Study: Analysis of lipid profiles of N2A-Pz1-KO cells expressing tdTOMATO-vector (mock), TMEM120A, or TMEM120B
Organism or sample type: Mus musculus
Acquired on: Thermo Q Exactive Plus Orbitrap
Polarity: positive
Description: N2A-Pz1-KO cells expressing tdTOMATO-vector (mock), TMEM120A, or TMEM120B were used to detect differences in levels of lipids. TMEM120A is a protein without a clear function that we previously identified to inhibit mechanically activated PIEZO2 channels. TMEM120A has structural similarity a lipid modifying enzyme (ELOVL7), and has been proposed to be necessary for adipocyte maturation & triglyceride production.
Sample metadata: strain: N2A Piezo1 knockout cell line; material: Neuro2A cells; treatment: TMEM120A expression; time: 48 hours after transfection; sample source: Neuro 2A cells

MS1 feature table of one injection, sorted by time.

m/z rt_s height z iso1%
541.519 881 1.9e5 - -
1069.587 881 9.7e4 - -
596.561 882 6.8e5 1 44
988.793 882 5.6e5 1 63
818.707 882 4.8e5 - -
639.695 882 4.7e5 1 21
826.632 882 2.4e5 1 66
985.589 882 2.2e5 - -
905.739 882 2.1e5 - -
742.618 882 1.8e5 - -
763.630 882 9.4e4 - -
1052.787 882 8.1e4 - -
787.640 882 4.6e5 - -
602.572 882 2.3e5 - -
853.685 882 2.2e5 - -
962.777 882 1.8e5 1 76
610.660 882 9.8e4 - -
582.629 883 1.6e5 - -
722.628 883 1.2e5 - -
304.248 883 1.1e5 - -
553.459 883 4.1e5 - -
838.684 883 3.4e5 - -
618.581 883 2.1e5 1 46
919.697 883 1.3e5 - -
983.275 883 1.2e5 - -
986.592 883 1.2e5 - -
680.587 884 5.1e5 - -
892.678 884 3.9e5 1 63
1014.809 884 3.8e5 1 73
867.664 884 3.5e5 - -
624.619 884 3.5e5 - -
605.605 884 3.1e5 - -
980.277 884 2.3e5 - -
709.717 884 2.3e5 - -
533.540 884 2.1e5 - -
723.733 884 1.9e5 - -
584.503 884 1.3e5 - -
990.804 884 1.2e5 - -
971.766 884 9.5e4 - -
577.537 885 3.5e5 - -
